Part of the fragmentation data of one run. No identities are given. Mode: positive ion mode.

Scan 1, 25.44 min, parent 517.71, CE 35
strong (>30%): 508.8815
medium (5-30%): 334.1523 365.4285 398.0195 408.2133 444.2077 456.5473 458.3201 499.0223 501.3257

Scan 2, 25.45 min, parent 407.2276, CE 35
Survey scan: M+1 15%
strong (>30%): 213.1342 310.1728
medium (5-30%): 194.9451

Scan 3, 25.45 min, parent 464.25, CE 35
strong (>30%): 310.1939 454.9158
medium (5-30%): 183.1943 213.0510 226.1514 317.3900 349.1624 456.3464

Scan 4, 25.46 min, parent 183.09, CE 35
strong (>30%): 141.8149 146.9134 164.9742
medium (5-30%): 129.0375

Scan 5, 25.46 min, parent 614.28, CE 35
strong (>30%): 384.2834 457.4679 467.3618 485.3868 500.3513 508.4904 531.7564 578.5493 596.3941 598.5836

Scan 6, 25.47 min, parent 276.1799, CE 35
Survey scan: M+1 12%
strong (>30%): 231.1783 259.0551
medium (5-30%): 109.9411 114.9061 115.9106 156.1413 210.0995 215.1627 235.2545
weak (<5%): 191.9536

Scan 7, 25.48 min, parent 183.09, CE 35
strong (>30%): 141.9354 146.8134 164.9676
medium (5-30%): 128.8661

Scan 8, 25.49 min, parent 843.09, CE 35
strong (>30%): 450.3168 727.6447 746.8333
medium (5-30%): 301.1581 425.1847 655.2250 718.2394 724.4755 746.0782 799.7673

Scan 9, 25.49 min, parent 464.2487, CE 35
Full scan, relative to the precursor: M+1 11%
strong (>30%): 310.2574
medium (5-30%): 252.0136 349.3695
weak (<5%): 213.0558 335.1795

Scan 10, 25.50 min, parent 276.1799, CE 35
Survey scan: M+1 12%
strong (>30%): 231.1016 259.1146
medium (5-30%): 110.0215 114.9917 115.9262 156.0549 192.1292 215.1486 235.1511
weak (<5%): 200.0144

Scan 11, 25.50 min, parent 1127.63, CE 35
strong (>30%): 348.7558 649.6332 804.4668

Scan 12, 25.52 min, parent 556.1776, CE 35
strong (>30%): 273.9779 538.2416
medium (5-30%): 264.9804 406.3642 414.4929 445.9443 472.1744 502.3367 520.1697 547.6234

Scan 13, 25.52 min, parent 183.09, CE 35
strong (>30%): 141.8967 146.8927 164.9809
medium (5-30%): 128.9747

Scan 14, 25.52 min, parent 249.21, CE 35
strong (>30%): 172.9864 190.0349 193.0939 230.9486 231.9313
medium (5-30%): 114.0566 116.8518 135.0014 189.1372 204.9752

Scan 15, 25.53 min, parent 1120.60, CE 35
strong (>30%): 954.1959

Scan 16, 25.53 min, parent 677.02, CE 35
strong (>30%): 234.7581 472.4661 504.0674 515.7012 547.2977 602.5284 639.2036 641.1422 658.5284 665.1596

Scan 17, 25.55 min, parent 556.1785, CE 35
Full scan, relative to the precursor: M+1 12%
strong (>30%): 274.1321 538.1543
medium (5-30%): 225.8833 238.0898 256.1829 265.1656 472.1201 502.3130 520.1390
weak (<5%): 452.6522

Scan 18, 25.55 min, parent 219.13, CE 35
strong (>30%): 173.0901 201.0710
medium (5-30%): 131.9402

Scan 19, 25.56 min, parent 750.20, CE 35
strong (>30%): 405.4930 440.3433 462.4850 477.3555 570.1467 590.1964 618.6781 654.0214 703.9324 713.7089

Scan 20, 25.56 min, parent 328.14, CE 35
strong (>30%): 310.2084

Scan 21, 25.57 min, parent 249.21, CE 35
strong (>30%): 172.9511
medium (5-30%): 116.8640 175.0370 220.8555 230.8464

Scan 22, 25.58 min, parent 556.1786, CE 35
strong (>30%): 265.0901 274.0729 538.2318
medium (5-30%): 238.1690 255.9196 472.2628 502.2645 520.3372
weak (<5%): 226.2493 441.4460

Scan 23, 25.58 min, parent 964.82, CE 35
strong (>30%): 328.9668 866.2114 904.1713
medium (5-30%): 507.5467 801.6619 817.0488 946.0605

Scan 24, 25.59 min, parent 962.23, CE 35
strong (>30%): 887.7331 944.4938
medium (5-30%): 361.0294 767.5305 796.0136 817.0333 826.6510 830.3986

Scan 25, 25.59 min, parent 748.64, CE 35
strong (>30%): 583.2099 687.4521 703.4222
medium (5-30%): 638.0559

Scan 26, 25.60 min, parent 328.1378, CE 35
strong (>30%): 310.2683
weak (<5%): 286.7079

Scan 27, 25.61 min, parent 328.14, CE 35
strong (>30%): 310.2383

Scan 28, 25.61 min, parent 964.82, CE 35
strong (>30%): 507.4716
medium (5-30%): 750.7342 907.6065

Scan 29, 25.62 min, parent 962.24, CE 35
strong (>30%): 932.2433
medium (5-30%): 796.4586 831.4241 926.4310

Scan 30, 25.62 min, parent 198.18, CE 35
strong (>30%): 82.9929 93.1171 97.0421 107.0677 110.8732 120.9281 180.0158
medium (5-30%): 80.8899 86.0281 182.0740

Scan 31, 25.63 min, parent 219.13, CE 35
strong (>30%): 173.1130 201.0884
medium (5-30%): 131.9612

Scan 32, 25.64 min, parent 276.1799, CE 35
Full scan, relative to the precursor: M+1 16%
strong (>30%): 114.9820
medium (5-30%): 84.9304 96.8540 199.0581
weak (<5%): 258.1125

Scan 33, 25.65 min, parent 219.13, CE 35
strong (>30%): 173.1214 201.0057
medium (5-30%): 132.0393

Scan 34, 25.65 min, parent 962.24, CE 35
strong (>30%): 275.1721 550.1783 864.1185 903.5164

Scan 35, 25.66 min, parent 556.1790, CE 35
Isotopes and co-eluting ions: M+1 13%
strong (>30%): 265.1310 274.0247 275.1221 538.2147 539.2377
medium (5-30%): 472.2407 473.1658 502.2318 503.2203 520.0468

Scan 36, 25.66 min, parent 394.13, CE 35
strong (>30%): 247.1091 265.1010
medium (5-30%): 189.8719 319.1391 346.3701 376.1584 382.9244
weak (<5%): 245.1156 247.9638 292.8541

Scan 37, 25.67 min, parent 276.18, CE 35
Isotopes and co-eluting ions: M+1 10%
strong (>30%): 114.9975
medium (5-30%): 199.1014 259.3152 271.0361
weak (<5%): 234.9057

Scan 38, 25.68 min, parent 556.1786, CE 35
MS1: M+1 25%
strong (>30%): 274.0601 499.2655 538.4147 539.2299
medium (5-30%): 264.9796 275.1718 277.0670 472.3693 473.3400 477.7538

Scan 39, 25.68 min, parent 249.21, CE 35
strong (>30%): 172.9216
medium (5-30%): 174.8266 193.0795 203.1238 220.9756 231.0675 232.0509
weak (<5%): 100.9906 201.0688

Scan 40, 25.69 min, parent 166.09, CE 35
strong (>30%): 120.0168
medium (5-30%): 148.9778

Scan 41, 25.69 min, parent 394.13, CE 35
strong (>30%): 247.1401 265.1450
medium (5-30%): 248.0923 376.2136 376.9641
weak (<5%): 358.4137 387.6857

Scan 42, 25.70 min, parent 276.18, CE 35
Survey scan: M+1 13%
strong (>30%): 114.8572
medium (5-30%): 84.8777 199.0738 258.0734 259.0015

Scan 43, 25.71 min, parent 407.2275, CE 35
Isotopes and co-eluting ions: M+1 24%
strong (>30%): 213.1438 214.2122 310.0782 311.2625
medium (5-30%): 241.9010 279.1459 332.2780 368.9171 372.2295 399.9635

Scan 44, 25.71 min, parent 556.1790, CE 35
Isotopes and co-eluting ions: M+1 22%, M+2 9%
strong (>30%): 265.1319 274.0920 538.1474 539.2585
medium (5-30%): 237.9238 275.1478 472.3719 502.1336 503.1461 520.3538

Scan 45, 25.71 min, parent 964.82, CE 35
strong (>30%): 402.3193 915.8997
medium (5-30%): 419.3044 919.2243

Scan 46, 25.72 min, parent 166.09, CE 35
strong (>30%): 119.9231
medium (5-30%): 149.0117
weak (<5%): 147.8352

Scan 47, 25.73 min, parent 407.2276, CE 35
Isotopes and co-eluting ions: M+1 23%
strong (>30%): 213.1500 214.1734 310.1345 311.2637
medium (5-30%): 196.1959 203.9859 279.2191 326.9532 330.1476 358.8890

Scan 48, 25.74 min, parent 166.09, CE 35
strong (>30%): 120.0286
medium (5-30%): 149.0115

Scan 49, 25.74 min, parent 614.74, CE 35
strong (>30%): 578.1198 581.0253 584.3609 596.2645 597.5045
medium (5-30%): 310.0331 543.7390 546.2510 567.8917 598.3929

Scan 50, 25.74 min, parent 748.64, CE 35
strong (>30%): 254.2383 625.9711 729.9863 731.8677
medium (5-30%): 553.0269 688.7023 691.4096 701.8779 718.4844 730.6929

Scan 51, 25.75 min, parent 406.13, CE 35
strong (>30%): 277.0988
medium (5-30%): 177.1229 331.1725 388.2597
weak (<5%): 179.0435 258.9806 368.3505 389.0564 394.2082

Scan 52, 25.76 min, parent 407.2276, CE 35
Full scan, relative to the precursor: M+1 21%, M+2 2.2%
strong (>30%): 213.0926 214.1778 311.1239
medium (5-30%): 195.9676 261.1453 278.7373 333.0696 389.7540
weak (<5%): 362.3771 367.8731

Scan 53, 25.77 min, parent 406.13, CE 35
strong (>30%): 277.1468
medium (5-30%): 159.1591 162.0770 177.1127 361.1072 389.2359
weak (<5%): 142.0683

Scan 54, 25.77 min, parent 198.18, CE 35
strong (>30%): 92.9317 94.9002 97.0125 121.0057 124.9934 179.8274
medium (5-30%): 68.8874 79.0156 86.0853 156.9251

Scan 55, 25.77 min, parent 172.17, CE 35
strong (>30%): 130.8732
medium (5-30%): 89.0268 125.8688 128.9540 136.9958 142.0711 144.0552 153.8691 154.8597
weak (<5%): 104.9792

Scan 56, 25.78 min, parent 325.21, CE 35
strong (>30%): 269.1701
medium (5-30%): 307.2836

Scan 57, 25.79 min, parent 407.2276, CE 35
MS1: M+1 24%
strong (>30%): 213.0545 310.2017
weak (<5%): 194.9982

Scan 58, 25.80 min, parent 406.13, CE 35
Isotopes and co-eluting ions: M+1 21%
strong (>30%): 277.1131
medium (5-30%): 176.9607 231.1876 313.3895 331.2237 387.9712
weak (<5%): 162.0956 260.0957 306.1009 357.3187

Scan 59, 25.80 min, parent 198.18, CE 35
strong (>30%): 68.9355 80.9902 83.0252 93.0370 96.9074 99.8751 106.9580 128.1349 152.0199 180.2148

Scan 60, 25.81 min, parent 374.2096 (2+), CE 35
strong (>30%): 563.4935
medium (5-30%): 184.8515 282.2236 299.0616 310.2903 349.4261 365.3836 438.4973 564.3280
weak (<5%): 429.3159

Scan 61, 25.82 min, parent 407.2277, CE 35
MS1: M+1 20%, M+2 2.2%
strong (>30%): 213.1578 310.3033
medium (5-30%): 194.8885 292.2658
weak (<5%): 126.0191 179.1325

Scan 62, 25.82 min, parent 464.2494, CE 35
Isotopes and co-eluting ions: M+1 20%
strong (>30%): 310.2403
medium (5-30%): 349.3212
weak (<5%): 213.2315 252.0396

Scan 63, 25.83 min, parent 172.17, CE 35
strong (>30%): 154.0335
medium (5-30%): 90.1149 101.9484 113.0350 127.8689 140.0840 148.8186 151.0969 154.9319 162.8050

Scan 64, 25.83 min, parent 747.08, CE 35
strong (>30%): 438.4131 632.5580 694.5275 717.8499
medium (5-30%): 491.3404 543.4142 626.6366 650.4642 664.0181 729.6032

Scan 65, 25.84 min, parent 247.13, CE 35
strong (>30%): 201.0285 228.9927
medium (5-30%): 182.9102 211.0252 212.1030 230.0274
weak (<5%): 186.9241 241.2127

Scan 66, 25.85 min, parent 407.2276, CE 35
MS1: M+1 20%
strong (>30%): 213.1495 310.3177
weak (<5%): 195.0405 381.9920

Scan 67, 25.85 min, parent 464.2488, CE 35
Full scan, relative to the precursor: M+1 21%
strong (>30%): 310.2724
medium (5-30%): 349.2314
weak (<5%): 252.1167

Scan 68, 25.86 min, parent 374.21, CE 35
strong (>30%): 156.8961 185.0159 310.2886 316.8880 355.9288 365.1354 365.8711
medium (5-30%): 301.8129 333.2951 357.1242

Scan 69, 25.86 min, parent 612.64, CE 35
strong (>30%): 368.0584 380.6868 449.7341 453.1357 514.2923 603.8353
medium (5-30%): 451.1876 472.2800 486.1979 592.2424

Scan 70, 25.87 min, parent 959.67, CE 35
strong (>30%): 494.9202 776.8370 849.6014
medium (5-30%): 514.4294

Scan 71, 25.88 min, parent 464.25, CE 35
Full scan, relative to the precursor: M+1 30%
strong (>30%): 310.1671
medium (5-30%): 349.3199
weak (<5%): 213.1330

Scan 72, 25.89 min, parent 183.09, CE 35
strong (>30%): 141.9011 146.8868 165.0159
medium (5-30%): 128.8883

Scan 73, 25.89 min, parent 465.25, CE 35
strong (>30%): 310.1348 311.2115
weak (<5%): 367.0648 399.7530

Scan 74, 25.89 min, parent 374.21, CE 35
strong (>30%): 156.9930 185.0208 310.3385 316.6685 330.7301 365.4355
medium (5-30%): 301.9102 337.2628 345.8060 355.9846

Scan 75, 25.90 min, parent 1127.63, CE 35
strong (>30%): 751.2440 761.0409 921.9648
medium (5-30%): 401.2786 858.9559

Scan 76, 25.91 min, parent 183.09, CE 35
strong (>30%): 141.9370 146.9462 164.9055
medium (5-30%): 129.0421
weak (<5%): 159.8207

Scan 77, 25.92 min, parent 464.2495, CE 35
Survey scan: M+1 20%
strong (>30%): 310.1281 311.2094
medium (5-30%): 196.1035 214.0140 237.0248 349.3005 350.2540 419.7889 447.0756

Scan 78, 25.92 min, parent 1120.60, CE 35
strong (>30%): 774.7643 974.9452
medium (5-30%): 825.0660 1074.0413

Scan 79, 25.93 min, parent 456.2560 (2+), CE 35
strong (>30%): 351.1607 398.9199 602.4178 658.4650
medium (5-30%): 254.1151 310.2612 350.2958 447.3388 659.4905 699.6263

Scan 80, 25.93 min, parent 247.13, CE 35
strong (>30%): 201.0340 229.0140
medium (5-30%): 183.1121 187.0324 210.8965 212.0795 230.1273
weak (<5%): 132.0827 237.8182

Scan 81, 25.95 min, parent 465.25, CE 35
strong (>30%): 310.3359 311.2493
medium (5-30%): 350.3275 447.4738
weak (<5%): 252.1511 408.4861

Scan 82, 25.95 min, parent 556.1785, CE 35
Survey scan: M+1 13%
strong (>30%): 274.1439 538.0307
medium (5-30%): 238.0668 265.1270 407.9182 472.2908 520.0560 527.1606 528.0690 541.4100

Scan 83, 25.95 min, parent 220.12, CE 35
strong (>30%): 202.0354
medium (5-30%): 89.9599 174.1141 183.9622

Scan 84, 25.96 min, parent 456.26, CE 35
strong (>30%): 350.2596 351.2487 398.8962
medium (5-30%): 212.9820 214.2345 254.2250 310.3212 412.3547 438.0664 447.4414

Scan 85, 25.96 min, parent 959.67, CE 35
strong (>30%): 572.2071 751.7161
medium (5-30%): 764.0851

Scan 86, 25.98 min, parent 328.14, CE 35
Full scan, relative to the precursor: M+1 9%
strong (>30%): 310.1379

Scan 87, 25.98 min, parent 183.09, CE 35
strong (>30%): 141.9038 146.9500 164.9137
medium (5-30%): 128.9125

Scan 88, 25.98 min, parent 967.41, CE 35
strong (>30%): 574.4723

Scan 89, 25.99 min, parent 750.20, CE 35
strong (>30%): 244.2752 447.3585 508.0135 565.6150 571.2053 616.6418 683.5978 732.3285 734.8365
medium (5-30%): 684.6206

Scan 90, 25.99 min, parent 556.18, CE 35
strong (>30%): 274.0756 538.2281
medium (5-30%): 265.1390 472.3333 508.7468 528.4366 533.9771
weak (<5%): 502.0700 535.7801 537.6149

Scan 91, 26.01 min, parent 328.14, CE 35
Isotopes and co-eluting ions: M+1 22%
strong (>30%): 310.1258

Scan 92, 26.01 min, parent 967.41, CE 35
strong (>30%): 830.5594 848.4598
medium (5-30%): 419.1669 846.0605

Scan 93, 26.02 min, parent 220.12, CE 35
strong (>30%): 202.0550
medium (5-30%): 89.9491 174.0654 184.1177
weak (<5%): 115.8943

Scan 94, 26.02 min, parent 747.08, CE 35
strong (>30%): 278.0510 358.1478 528.6508 543.2079 617.1331 627.2014 683.0621 729.4229 730.6330 738.6194

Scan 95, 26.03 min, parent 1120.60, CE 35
strong (>30%): 778.0706 990.2212
medium (5-30%): 303.1599 354.9508 685.2141 926.8824

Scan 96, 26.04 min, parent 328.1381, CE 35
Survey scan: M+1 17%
strong (>30%): 310.1151

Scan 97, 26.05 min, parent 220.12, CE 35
strong (>30%): 202.0149
medium (5-30%): 90.0198 174.1061 184.0008

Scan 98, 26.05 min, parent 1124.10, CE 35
strong (>30%): 973.4756

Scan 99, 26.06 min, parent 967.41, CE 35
strong (>30%): 349.1937 425.9956 870.9920

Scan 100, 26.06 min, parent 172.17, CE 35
strong (>30%): 126.0031 126.9133 154.0699 162.8948
medium (5-30%): 127.9202 144.0422 154.8314

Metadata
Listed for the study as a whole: food metagenome, blank sample
Acquired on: LTQ-FT (Thermo Fisher Scientific)
Sample: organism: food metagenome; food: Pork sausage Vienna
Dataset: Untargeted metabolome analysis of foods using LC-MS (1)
